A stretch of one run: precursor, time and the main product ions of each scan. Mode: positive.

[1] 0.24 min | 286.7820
mz=112.8952 | abundance=492; mz=114.8929 | abundance=193; mz=212.8498 | abundance=1000; mz=214.8488 | abundance=143

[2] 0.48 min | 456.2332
mz=70.0655 | abundance=178; mz=110.0705 | abundance=188; mz=115.0891 | abundance=141; mz=126.0518 | abundance=82; mz=127.0869 | abundance=1000; mz=128.0882 | abundance=90; mz=129.1021 | abundance=659; mz=136.9314 | abundance=75; mz=155.0814 | abundance=762; mz=164.9240 | abundance=64; mz=198.1248 | abundance=205; mz=216.1357 | abundance=169; mz=219.0158 | abundance=64; mz=226.1205 | abundance=226; mz=228.9793 | abundance=445; mz=243.1119 | abundance=62; mz=246.9904 | abundance=329; mz=283.1443 | abundance=134; mz=323.1678 | abundance=67; mz=324.1810 | abundance=73; mz=340.1613 | abundance=62; mz=435.2186 | abundance=70

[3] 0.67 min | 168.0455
mz=84.9594 | abundance=83; mz=96.0569 | abundance=47; mz=120.0447 | abundance=40; mz=124.0504 | abundance=1000; mz=125.0528 | abundance=54; mz=149.0451 | abundance=61; mz=150.0290 | abundance=192; mz=151.0332 | abundance=53

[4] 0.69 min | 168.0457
mz=84.9606 | abundance=41; mz=96.0556 | abundance=43; mz=124.0507 | abundance=1000; mz=150.0294 | abundance=198

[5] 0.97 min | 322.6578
mz=84.0756 | abundance=61; mz=93.0447 | abundance=60; mz=107.0490 | abundance=55; mz=110.0718 | abundance=1000; mz=111.0579 | abundance=138; mz=118.9203 | abundance=63; mz=120.0553 | abundance=50; mz=131.0027 | abundance=164; mz=136.0753 | abundance=140; mz=136.9322 | abundance=356; mz=149.0114 | abundance=119; mz=154.9412 | abundance=335; mz=164.9253 | abundance=53; mz=172.9523 | abundance=165; mz=176.0800 | abundance=50; mz=176.1173 | abundance=147; mz=179.0939 | abundance=52; mz=225.1000 | abundance=80; mz=228.9781 | abundance=595; mz=231.1230 | abundance=51; mz=246.9896 | abundance=270; mz=247.1346 | abundance=74

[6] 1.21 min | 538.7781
mz=101.0701 | abundance=72; mz=127.0871 | abundance=1000; mz=129.1030 | abundance=194; mz=147.0769 | abundance=141; mz=155.0824 | abundance=963; mz=209.0914 | abundance=76; mz=226.1193 | abundance=428; mz=229.0935 | abundance=77; mz=244.1299 | abundance=424; mz=252.1386 | abundance=86; mz=283.1393 | abundance=119; mz=340.1597 | abundance=119; mz=357.1905 | abundance=72; mz=373.2346 | abundance=82; mz=409.1877 | abundance=68; mz=413.2076 | abundance=99; mz=437.1905 | abundance=81; mz=440.2237 | abundance=108; mz=454.2037 | abundance=81; mz=461.7402 | abundance=197; mz=462.2442 | abundance=77; mz=510.2758 | abundance=75

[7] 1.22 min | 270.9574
mz=110.0717 | abundance=111; mz=112.9899 | abundance=84; mz=115.9905 | abundance=221; mz=131.0014 | abundance=1000; mz=132.0071 | abundance=65; mz=136.9320 | abundance=104; mz=146.9551 | abundance=48; mz=149.0122 | abundance=426; mz=156.0773 | abundance=70; mz=161.9771 | abundance=105; mz=164.9320 | abundance=47; mz=167.0217 | abundance=153; mz=172.9523 | abundance=48; mz=177.0062 | abundance=243; mz=195.0156 | abundance=143; mz=228.9813 | abundance=74

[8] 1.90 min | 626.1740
mz=414.1688 | abundance=90; mz=432.1775 | abundance=132; mz=457.2061 | abundance=71; mz=478.9905 | abundance=42; mz=529.1876 | abundance=123; mz=530.1941 | abundance=49; mz=540.0107 | abundance=43; mz=541.0113 | abundance=119; mz=546.2165 | abundance=591; mz=547.2199 | abundance=182; mz=622.0275 | abundance=67; mz=623.0318 | abundance=1000; mz=624.0345 | abundance=294

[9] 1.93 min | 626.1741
mz=393.9701 | abundance=41; mz=432.1749 | abundance=51; mz=529.1911 | abundance=79; mz=541.0065 | abundance=83; mz=546.2157 | abundance=317; mz=547.2214 | abundance=73; mz=622.0322 | abundance=70; mz=623.0314 | abundance=1000; mz=624.0342 | abundance=243

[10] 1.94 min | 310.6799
mz=70.0654 | abundance=169; mz=110.0730 | abundance=176; mz=112.0855 | abundance=81; mz=126.0570 | abundance=70; mz=131.0013 | abundance=89; mz=135.0312 | abundance=64; mz=173.0899 | abundance=52; mz=180.0881 | abundance=1000; mz=181.0935 | abundance=53; mz=185.1045 | abundance=90; mz=195.1149 | abundance=57; mz=212.1378 | abundance=53; mz=237.1366 | abundance=103; mz=254.1610 | abundance=81; mz=270.1439 | abundance=49

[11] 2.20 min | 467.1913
mz=70.0656 | abundance=187; mz=127.0863 | abundance=687; mz=128.0888 | abundance=92; mz=155.0814 | abundance=1000; mz=156.0848 | abundance=218; mz=195.1144 | abundance=143; mz=213.1239 | abundance=415; mz=214.1261 | abundance=128; mz=252.1351 | abundance=232; mz=288.1159 | abundance=233; mz=310.1752 | abundance=433; mz=311.1769 | abundance=130; mz=332.1324 | abundance=149; mz=349.1850 | abundance=97; mz=403.1611 | abundance=213; mz=403.6637 | abundance=145; mz=436.1741 | abundance=95; mz=444.6797 | abundance=217; mz=445.1800 | abundance=125; mz=458.6775 | abundance=215; mz=459.1779 | abundance=110; mz=467.1909 | abundance=295

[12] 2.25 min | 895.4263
mz=127.0869 | abundance=34; mz=155.0816 | abundance=66; mz=244.1292 | abundance=93; mz=252.1358 | abundance=21; mz=269.1617 | abundance=29; mz=323.1719 | abundance=22; mz=331.1619 | abundance=38; mz=380.1928 | abundance=61; mz=437.2177 | abundance=29; mz=454.2398 | abundance=27; mz=498.2289 | abundance=26; mz=516.2429 | abundance=22; mz=541.2714 | abundance=24; mz=548.2492 | abundance=31; mz=565.2731 | abundance=93; mz=634.2928 | abundance=49; mz=635.2816 | abundance=51; mz=652.3047 | abundance=211; mz=653.3054 | abundance=62; mz=741.3519 | abundance=57; mz=878.4053 | abundance=24; mz=895.4258 | abundance=1000

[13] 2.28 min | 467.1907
mz=127.0871 | abundance=688; mz=155.0818 | abundance=1000; mz=156.0851 | abundance=142; mz=181.0727 | abundance=267; mz=213.1241 | abundance=398; mz=252.1345 | abundance=158; mz=288.1162 | abundance=771; mz=310.1760 | abundance=328; mz=332.1315 | abundance=298; mz=388.1555 | abundance=230; mz=388.6566 | abundance=162; mz=394.1595 | abundance=205; mz=403.1601 | abundance=481; mz=403.6648 | abundance=168; mz=421.1540 | abundance=194; mz=429.6732 | abundance=281; mz=436.1696 | abundance=152; mz=444.6801 | abundance=584; mz=445.1818 | abundance=302; mz=458.6769 | abundance=540; mz=459.1799 | abundance=346; mz=467.1905 | abundance=670

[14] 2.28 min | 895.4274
mz=127.0867 | abundance=38; mz=155.0819 | abundance=65; mz=244.1296 | abundance=95; mz=269.1627 | abundance=37; mz=323.1724 | abundance=22; mz=331.1604 | abundance=43; mz=380.1935 | abundance=61; mz=454.2404 | abundance=27; mz=498.2320 | abundance=23; mz=516.2402 | abundance=22; mz=548.2469 | abundance=29; mz=565.2717 | abundance=115; mz=566.2775 | abundance=37; mz=634.2950 | abundance=45; mz=635.2821 | abundance=68; mz=652.3048 | abundance=214; mz=653.3058 | abundance=65; mz=654.3066 | abundance=21; mz=741.3512 | abundance=50; mz=742.3526 | abundance=24; mz=878.4030 | abundance=28; mz=895.4263 | abundance=1000

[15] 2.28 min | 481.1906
mz=110.0720 | abundance=154; mz=120.9672 | abundance=113; mz=127.0869 | abundance=121; mz=129.1013 | abundance=80; mz=155.0803 | abundance=111; mz=191.0368 | abundance=73; mz=288.0929 | abundance=378; mz=289.0953 | abundance=67; mz=300.0944 | abundance=133; mz=313.1277 | abundance=75; mz=345.1168 | abundance=95; mz=374.1833 | abundance=153; mz=431.1974 | abundance=143; mz=441.1839 | abundance=79; mz=457.6859 | abundance=61; mz=463.1735 | abundance=87; mz=463.6781 | abundance=99; mz=466.1832 | abundance=713; mz=466.6842 | abundance=411; mz=467.1859 | abundance=135; mz=473.1711 | abundance=104; mz=481.1882 | abundance=1000

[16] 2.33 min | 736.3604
mz=110.0709 | abundance=191; mz=197.1034 | abundance=181; mz=214.1304 | abundance=148; mz=257.1251 | abundance=158; mz=258.1083 | abundance=134; mz=275.1372 | abundance=64; mz=412.1937 | abundance=103; mz=439.2454 | abundance=57; mz=496.2597 | abundance=82; mz=585.2962 | abundance=117; mz=585.8040 | abundance=56; mz=599.2966 | abundance=145; mz=599.7992 | abundance=89; mz=607.8135 | abundance=104; mz=608.3117 | abundance=62; mz=644.0115 | abundance=67; mz=663.3226 | abundance=120; mz=663.8271 | abundance=103; mz=727.3556 | abundance=69; mz=727.8502 | abundance=167; mz=728.3539 | abundance=114; mz=736.3591 | abundance=1000

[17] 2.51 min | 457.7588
mz=70.0659 | abundance=412; mz=98.0603 | abundance=573; mz=126.0553 | abundance=728; mz=127.0867 | abundance=121; mz=129.1023 | abundance=477; mz=147.0769 | abundance=326; mz=155.0818 | abundance=109; mz=167.1177 | abundance=246; mz=186.1239 | abundance=272; mz=195.1131 | abundance=418; mz=244.1296 | abundance=1000; mz=245.1318 | abundance=132; mz=283.1769 | abundance=600; mz=284.1801 | abundance=99; mz=312.1800 | abundance=377; mz=312.6819 | abundance=138; mz=360.7061 | abundance=263; mz=361.2075 | abundance=140; mz=380.2292 | abundance=727; mz=381.2326 | abundance=144; mz=409.2320 | abundance=202; mz=409.7352 | abundance=88

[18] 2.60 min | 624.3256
mz=127.0875 | abundance=75; mz=129.1033 | abundance=44; mz=155.0832 | abundance=92; mz=157.0981 | abundance=64; mz=244.1316 | abundance=66; mz=477.9943 | abundance=46; mz=540.0098 | abundance=112; mz=622.0333 | abundance=1000

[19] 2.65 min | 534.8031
mz=70.0668 | abundance=177; mz=98.0615 | abundance=133; mz=126.0569 | abundance=296; mz=127.0885 | abundance=784; mz=129.1042 | abundance=147; mz=155.0838 | abundance=1000; mz=156.0869 | abundance=90; mz=167.1203 | abundance=132; mz=186.1264 | abundance=111; mz=195.1158 | abundance=251; mz=244.1332 | abundance=398; mz=252.1376 | abundance=229; mz=283.1808 | abundance=319; mz=312.1834 | abundance=85; mz=349.1914 | abundance=107; mz=360.7108 | abundance=104; mz=380.2349 | abundance=465; mz=381.2373 | abundance=100; mz=409.2375 | abundance=98; mz=457.7643 | abundance=115; mz=477.2885 | abundance=179; mz=526.3057 | abundance=139

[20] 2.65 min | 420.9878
mz=70.0666 | abundance=1000; mz=98.0623 | abundance=117; mz=112.0888 | abundance=236; mz=115.0887 | abundance=253; mz=126.0575 | abundance=128; mz=127.0887 | abundance=818; mz=147.0786 | abundance=137; mz=155.0841 | abundance=252; mz=157.1064 | abundance=115; mz=167.1204 | abundance=137; mz=185.1060 | abundance=769; mz=192.1166 | abundance=125; mz=194.1306 | abundance=196; mz=195.1158 | abundance=542; mz=212.1427 | abundance=121; mz=226.1232 | abundance=153; mz=237.1387 | abundance=214; mz=244.1328 | abundance=579; mz=254.1652 | abundance=625; mz=282.1608 | abundance=142; mz=324.1708 | abundance=141; mz=341.1898 | abundance=502

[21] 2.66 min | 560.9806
mz=70.0667 | abundance=248; mz=112.0893 | abundance=99; mz=126.0575 | abundance=131; mz=127.0883 | abundance=723; mz=129.1039 | abundance=167; mz=147.0778 | abundance=123; mz=155.0837 | abundance=495; mz=186.1261 | abundance=92; mz=195.1165 | abundance=162; mz=226.1210 | abundance=185; mz=227.1092 | abundance=68; mz=244.1331 | abundance=504; mz=254.1646 | abundance=93; mz=283.1431 | abundance=96; mz=283.1804 | abundance=169; mz=341.1885 | abundance=272; mz=380.2354 | abundance=231; mz=409.2399 | abundance=78; mz=518.2909 | abundance=77; mz=526.3046 | abundance=80; mz=555.3086 | abundance=86; mz=560.9818 | abundance=1000

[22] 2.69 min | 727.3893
mz=70.0666 | abundance=187; mz=98.0607 | abundance=66; mz=126.0565 | abundance=154; mz=127.0882 | abundance=721; mz=129.1039 | abundance=69; mz=130.0518 | abundance=83; mz=147.0777 | abundance=103; mz=155.0838 | abundance=1000; mz=156.0860 | abundance=71; mz=195.1147 | abundance=149; mz=224.1418 | abundance=69; mz=226.1222 | abundance=67; mz=244.1318 | abundance=527; mz=252.1363 | abundance=251; mz=283.1809 | abundance=102; mz=341.1858 | abundance=140; mz=349.1906 | abundance=95; mz=380.2344 | abundance=104; mz=623.3519 | abundance=60; mz=675.6887 | abundance=57; mz=676.0317 | abundance=141; mz=720.4102 | abundance=51

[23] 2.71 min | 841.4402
mz=147.0783 | abundance=114; mz=244.1317 | abundance=750; mz=245.1353 | abundance=82; mz=283.1794 | abundance=97; mz=380.2329 | abundance=229; mz=381.2352 | abundance=68; mz=477.2855 | abundance=125; mz=504.2512 | abundance=84; mz=536.6024 | abundance=81; mz=574.3387 | abundance=70; mz=607.8172 | abundance=67; mz=623.3572 | abundance=107; mz=663.3350 | abundance=69; mz=720.4117 | abundance=98; mz=727.3641 | abundance=84; mz=755.8730 | abundance=187; mz=756.3752 | abundance=145; mz=756.8768 | abundance=69; mz=804.4012 | abundance=89; mz=804.9011 | abundance=75; mz=817.4640 | abundance=85; mz=841.4397 | abundance=1000

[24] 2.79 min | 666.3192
mz=70.0641 | abundance=495; mz=110.0689 | abundance=349; mz=126.0523 | abundance=259; mz=127.0843 | abundance=361; mz=129.0995 | abundance=394; mz=155.0778 | abundance=458; mz=167.1145 | abundance=155; mz=186.1194 | abundance=233; mz=195.1085 | abundance=285; mz=226.1136 | abundance=237; mz=244.1242 | abundance=819; mz=283.1705 | abundance=581; mz=380.2213 | abundance=808; mz=381.2247 | abundance=177; mz=477.2687 | abundance=214; mz=526.2853 | abundance=315; mz=550.9131 | abundance=194; mz=551.2514 | abundance=195; mz=623.3370 | abundance=1000; mz=624.3369 | abundance=352; mz=636.2810 | abundance=507; mz=637.2852 | abundance=167

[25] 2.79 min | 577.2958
mz=70.0642 | abundance=223; mz=98.0585 | abundance=71; mz=115.0842 | abundance=67; mz=126.0528 | abundance=199; mz=127.0835 | abundance=799; mz=129.0995 | abundance=89; mz=155.0780 | abundance=1000; mz=156.0807 | abundance=92; mz=167.1143 | abundance=94; mz=195.1090 | abundance=168; mz=213.1193 | abundance=120; mz=226.1132 | abundance=165; mz=252.1289 | abundance=295; mz=283.1333 | abundance=83; mz=349.1795 | abundance=97; mz=354.6856 | abundance=101; mz=403.2110 | abundance=195; mz=403.7130 | abundance=130; mz=451.7334 | abundance=147; mz=500.2596 | abundance=255; mz=500.7622 | abundance=166; mz=551.2817 | abundance=68

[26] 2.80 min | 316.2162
mz=83.0589 | abundance=71; mz=84.0790 | abundance=126; mz=86.0943 | abundance=205; mz=87.0986 | abundance=41; mz=93.0433 | abundance=141; mz=103.0518 | abundance=150; mz=110.0689 | abundance=1000; mz=111.0701 | abundance=92; mz=120.0793 | abundance=196; mz=129.1016 | abundance=45; mz=136.0717 | abundance=163; mz=152.0794 | abundance=52; mz=175.1163 | abundance=68; mz=176.1138 | abundance=81; mz=179.0883 | abundance=48; mz=199.1754 | abundance=117; mz=225.0938 | abundance=61; mz=231.1182 | abundance=115

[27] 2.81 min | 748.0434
mz=70.0642 | abundance=238; mz=98.0578 | abundance=95; mz=101.0690 | abundance=89; mz=110.0691 | abundance=108; mz=126.0525 | abundance=249; mz=127.0838 | abundance=743; mz=129.0988 | abundance=89; mz=155.0780 | abundance=1000; mz=156.0806 | abundance=88; mz=167.1143 | abundance=133; mz=186.0832 | abundance=98; mz=195.1084 | abundance=172; mz=226.1145 | abundance=185; mz=244.1246 | abundance=267; mz=252.1288 | abundance=251; mz=283.1348 | abundance=99; mz=341.1749 | abundance=341; mz=349.1796 | abundance=94; mz=380.2187 | abundance=90; mz=696.3521 | abundance=155; mz=696.6877 | abundance=173; mz=697.0190 | abundance=110

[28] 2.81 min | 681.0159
mz=70.0641 | abundance=286; mz=98.0583 | abundance=173; mz=126.0525 | abundance=327; mz=127.0838 | abundance=763; mz=129.0996 | abundance=239; mz=155.0783 | abundance=1000; mz=156.0810 | abundance=89; mz=167.1147 | abundance=156; mz=186.1194 | abundance=97; mz=195.1087 | abundance=342; mz=198.1201 | abundance=77; mz=226.1138 | abundance=252; mz=244.1246 | abundance=153; mz=252.1286 | abundance=316; mz=283.1339 | abundance=179; mz=283.1712 | abundance=229; mz=349.1789 | abundance=136; mz=380.2200 | abundance=317; mz=381.2217 | abundance=83; mz=477.2690 | abundance=103; mz=629.3223 | abundance=124; mz=629.6596 | abundance=104

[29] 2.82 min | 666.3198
mz=70.0644 | abundance=751; mz=98.0581 | abundance=228; mz=110.0689 | abundance=307; mz=115.0851 | abundance=269; mz=126.0523 | abundance=402; mz=127.0836 | abundance=795; mz=129.0990 | abundance=721; mz=155.0786 | abundance=736; mz=167.1148 | abundance=263; mz=186.1196 | abundance=270; mz=195.1085 | abundance=308; mz=198.1198 | abundance=292; mz=226.1143 | abundance=1000; mz=244.1239 | abundance=745; mz=252.1280 | abundance=328; mz=283.1347 | abundance=556; mz=283.1695 | abundance=458; mz=380.2206 | abundance=708; mz=477.2671 | abundance=299; mz=623.3359 | abundance=430; mz=624.3420 | abundance=253; mz=636.2841 | abundance=260

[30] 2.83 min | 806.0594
mz=70.0637 | abundance=354; mz=115.0836 | abundance=293; mz=126.0520 | abundance=457; mz=127.0841 | abundance=567; mz=129.0988 | abundance=313; mz=155.0785 | abundance=900; mz=195.1087 | abundance=268; mz=204.0822 | abundance=220; mz=226.1135 | abundance=833; mz=244.1237 | abundance=1000; mz=245.1268 | abundance=211; mz=283.1336 | abundance=401; mz=283.1689 | abundance=288; mz=349.1786 | abundance=205; mz=380.2223 | abundance=514; mz=381.2250 | abundance=175; mz=437.1694 | abundance=179; mz=623.3322 | abundance=194; mz=748.7053 | abundance=233; mz=749.0352 | abundance=254; mz=749.3661 | abundance=199; mz=806.0532 | abundance=255

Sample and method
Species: Homo sapiens
MS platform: maXis
Preparation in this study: Saliva extracted with standard methanol extraction; C18 reversed-phase UHPLC, Bruker maXis Impact, positive mode LC-MS/MS, 12 min gradient.
Material: saliva
Time: time point 5
Extract: methanol
Study: SEED - Saliva Metabolomics
MassIVE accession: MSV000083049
